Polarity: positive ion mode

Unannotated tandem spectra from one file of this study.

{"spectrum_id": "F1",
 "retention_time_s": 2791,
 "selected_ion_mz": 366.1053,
 "data": [[366.1053, 100], [354.1249, 25]]}
